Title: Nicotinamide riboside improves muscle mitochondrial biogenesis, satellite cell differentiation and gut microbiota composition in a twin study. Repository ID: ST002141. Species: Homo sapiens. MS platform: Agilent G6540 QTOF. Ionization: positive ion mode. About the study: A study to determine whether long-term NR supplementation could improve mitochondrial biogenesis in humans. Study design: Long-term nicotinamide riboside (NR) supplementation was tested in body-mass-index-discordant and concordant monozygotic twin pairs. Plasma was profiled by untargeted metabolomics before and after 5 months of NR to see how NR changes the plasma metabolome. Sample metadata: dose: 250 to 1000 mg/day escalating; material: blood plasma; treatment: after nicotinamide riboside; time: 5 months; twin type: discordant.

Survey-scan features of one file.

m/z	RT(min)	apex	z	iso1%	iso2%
275.932	9.52	4.1e2	-	-	-
422.331	9.52	4.1e2	-	-	-
165.113	9.53	4.4e2	-	-	-
288.290	9.54	1.1e3	-	-	-
675.673	9.54	7.2e2	-	-	-
226.180	9.54	5.8e2	-	-	-
284.295	9.55	5.8e2	-	-	-
393.291	9.56	4.2e2	-	-	-
181.169	9.56	4.0e2	-	-	-
424.363	9.58	6.2e2	-	-	-
237.232	9.58	4.7e2	-	-	-
227.172	9.59	8.1e2	-	-	-
273.251	9.59	4.7e2	-	-	-
133.077	9.59	4.2e2	-	-	-
139.050	9.59	3.9e2	-	-	-
325.201	9.59	3.8e2	-	-	-
208.132	9.60	7.3e2	-	-	-
408.366	9.60	7.1e2	-	-	-
413.267	9.60	4.5e2	-	-	-
239.083	9.62	5.0e2	-	-	-
395.167	9.62	4.8e2	-	-	-
176.143	9.63	5.3e2	-	-	-
279.157	9.64	4.9e2	-	-	-
322.288	9.65	4.3e2	-	-	-
165.113	9.66	5.5e2	-	-	-
177.958	9.66	5.4e2	-	-	-
139.049	9.67	5.6e2	-	-	-
273.255	9.67	4.4e2	-	-	-
214.252	9.68	4.3e2	-	-	-
182.140	9.68	3.8e2	-	-	-
166.123	9.70	5.8e2	-	-	-
193.930	9.70	5.1e2	-	-	-
336.326	9.74	6.2e2	-	-	-
146.061	9.74	5.0e2	-	-	-
209.137	9.75	5.0e2	-	-	-
540.447	9.76	4.5e2	-	-	-
614.483	9.77	4.6e2	-	-	-
235.003	9.78	4.2e2	-	-	-
424.363	9.79	5.4e2	-	-	-
291.905	9.79	4.3e2	-	-	-
428.338	9.80	4.6e2	-	-	-
226.159	9.81	6.9e2	-	-	-
177.959	9.81	5.2e2	-	-	-
243.287	9.81	4.5e2	-	-	-
193.974	9.82	4.8e2	-	-	-
227.174	9.83	6.8e2	-	-	-
272.232	9.83	4.6e2	-	-	-
251.183	9.85	5.0e2	-	-	-
439.381	9.85	3.7e2	-	-	-
199.133	9.86	5.8e2	-	-	-
229.198	9.86	5.6e2	-	-	-
123.055	9.86	4.9e2	-	-	-
90.935	9.86	4.4e2	-	-	-
112.039	9.88	9.5e2	-	-	-
212.146	9.88	5.6e2	-	-	-
273.251	9.88	3.7e2	-	-	-
336.323	9.89	7.4e2	-	-	-
165.111	9.90	7.9e2	-	-	-
340.350	9.90	5.1e2	-	-	-
408.368	9.90	3.9e2	-	-	-
239.083	9.90	3.8e2	-	-	-
145.985	9.91	5.6e2	-	-	-
235.000	9.91	5.2e2	-	-	-
146.081	9.91	4.5e2	-	-	-
227.157	9.92	5.3e2	-	-	-
124.039	9.93	5.4e2	-	-	-
84.959	9.93	4.2e2	-	-	-
211.003	9.94	4.8e2	-	-	-
556.440	9.94	3.7e2	-	-	-
136.112	9.95	8.8e2	-	-	-
208.133	9.95	7.7e2	-	-	-
157.133	9.95	5.0e2	-	-	-
199.141	9.95	4.5e2	-	-	-
422.330	9.97	4.4e2	-	-	-
146.060	9.98	5.6e2	-	-	-
226.180	9.99	4.6e2	-	-	-
147.054	10.00	5.5e2	-	-	-
614.484	10.00	4.4e2	-	-	-
239.148	10.01	7.5e2	-	-	-
439.384	10.01	3.7e2	-	-	-
209.139	10.02	7.2e2	-	-	-
279.157	10.02	5.0e2	-	-	-
148.111	10.02	4.3e2	-	-	-
452.394	10.03	5.3e2	-	-	-
182.138	10.03	3.9e2	-	-	-
281.193	10.04	4.3e2	-	-	-
184.144	10.05	3.9e2	-	-	-
103.049	10.06	6.8e2	-	-	-
358.367	10.06	4.8e2	-	-	-
145.985	10.06	4.6e2	-	-	-
196.127	10.07	5.3e2	-	-	-
156.113	10.07	5.1e2	-	-	-
266.222	10.07	4.0e2	-	-	-
413.264	10.07	3.8e2	-	-	-
276.196	10.08	8.8e2	-	-	-
172.955	10.09	6.1e2	-	-	-
468.395	10.09	3.8e2	-	-	-
322.287	10.11	4.2e2	-	-	-
382.379	10.12	9.3e2	-	-	-
424.359	10.12	5.1e2	-	-	-
395.169	10.12	4.1e2	-	-	-
350.324	10.12	3.8e2	-	-	-
211.085	10.12	3.8e2	-	-	-
123.085	10.13	8.5e2	-	-	-
195.185	10.13	7.6e2	-	-	-
117.090	10.14	3.9e2	-	-	-
273.255	10.15	4.8e2	-	-	-
203.064	10.16	4.2e2	-	-	-
214.252	10.16	4.0e2	-	-	-
210.161	10.17	5.2e2	-	-	-
227.175	10.17	4.0e2	-	-	-
237.233	10.18	6.8e2	-	-	-
142.097	10.19	7.8e2	-	-	-
193.931	10.19	4.6e2	-	-	-
675.675	10.21	6.1e2	-	-	-
309.226	10.22	5.7e2	-	-	-
239.082	10.22	4.8e2	-	-	-
369.383	10.22	4.6e2	-	-	-
225.131	10.23	7.8e2	-	-	-
393.292	10.23	7.7e2	-	-	-
90.935	10.23	5.0e2	-	-	-
235.000	10.23	4.8e2	-	-	-
336.326	10.25	7.3e2	-	-	-
468.389	10.25	4.2e2	-	-	-
199.132	10.26	9.0e2	-	-	-
435.322	10.27	1.0e3	-	-	-
272.231	10.27	4.1e2	-	-	-
129.102	10.29	7.8e2	-	-	-
350.323	10.29	4.8e2	-	-	-
424.363	10.29	4.5e2	-	-	-
139.050	10.29	4.3e2	-	-	-
222.113	10.30	1.2e3	-	-	-
325.201	10.30	5.8e2	-	-	-
229.199	10.31	6.6e2	-	-	-
208.133	10.32	6.9e2	-	-	-
708.507	10.32	5.5e2	-	-	-
226.177	10.32	4.1e2	-	-	-
295.210	10.34	9.4e2	1	26	-
123.086	10.34	5.3e2	-	-	-
273.253	10.35	4.3e2	-	-	-
104.070	10.36	1.0e3	-	-	-
226.160	10.36	5.9e2	-	-	-
124.039	10.37	5.3e2	-	-	-
145.985	10.37	4.9e2	-	-	-
152.100	10.37	4.6e2	-	-	-
203.063	10.37	4.5e2	-	-	-
438.378	10.38	9.3e2	-	-	-
218.985	10.38	5.4e2	-	-	-
152.118	10.39	1.2e3	-	-	-
394.165	10.39	1.2e3	-	-	-
158.154	10.39	1.1e3	-	-	-
309.228	10.39	9.8e2	-	-	-
196.155	10.39	6.4e2	-	-	-
468.386	10.39	4.3e2	-	-	-
237.234	10.39	4.0e2	-	-	-
223.119	10.40	4.3e2	-	-	-
239.084	10.41	5.1e2	-	-	-
272.235	10.41	4.4e2	-	-	-
141.959	10.42	1.1e3	-	-	-
428.336	10.42	5.2e2	-	-	-
316.320	10.44	5.5e2	-	-	-
172.956	10.44	5.1e2	-	-	-
256.175	10.45	7.3e2	-	-	-
128.082	10.45	4.6e2	-	-	-
147.983	10.45	3.9e2	-	-	-
408.366	10.46	4.3e2	-	-	-
139.123	10.47	8.3e2	-	-	-
312.362	10.47	6.5e2	-	-	-
395.168	10.47	3.7e2	-	-	-
240.179	10.48	4.4e2	-	-	-
119.090	10.49	1.5e3	-	-	-
196.152	10.49	5.5e2	-	-	-
372.348	10.50	5.6e2	-	-	-
322.286	10.50	4.6e2	-	-	-
289.291	10.50	4.1e2	-	-	-
309.230	10.51	7.3e2	-	-	-
146.079	10.52	5.5e2	-	-	-
171.150	10.52	3.8e2	-	-	-
111.056	10.53	6.7e2	-	-	-
141.101	10.53	4.3e2	-	-	-
296.211	10.54	4.7e2	-	-	-
218.983	10.54	4.5e2	-	-	-
538.535	10.54	4.4e2	-	-	-
273.253	10.54	4.1e2	-	-	-
413.266	10.55	3.7e2	-	-	-
152.099	10.56	7.0e2	-	-	-
123.087	10.56	5.8e2	-	-	-
358.368	10.56	5.6e2	-	-	-
172.096	10.56	4.8e2	-	-	-
429.402	10.56	3.7e2	-	-	-
225.131	10.57	7.4e2	-	-	-
227.173	10.57	4.2e2	-	-	-
309.227	10.58	9.7e2	-	-	-
395.168	10.58	4.5e2	-	-	-
148.096	10.58	4.0e2	-	-	-
237.170	10.59	1.8e3	-	-	-
149.023	10.59	1.1e3	-	-	-
137.071	10.59	8.2e2	-	-	-
254.160	10.59	3.8e2	-	-	-
123.055	10.60	5.9e2	-	-	-
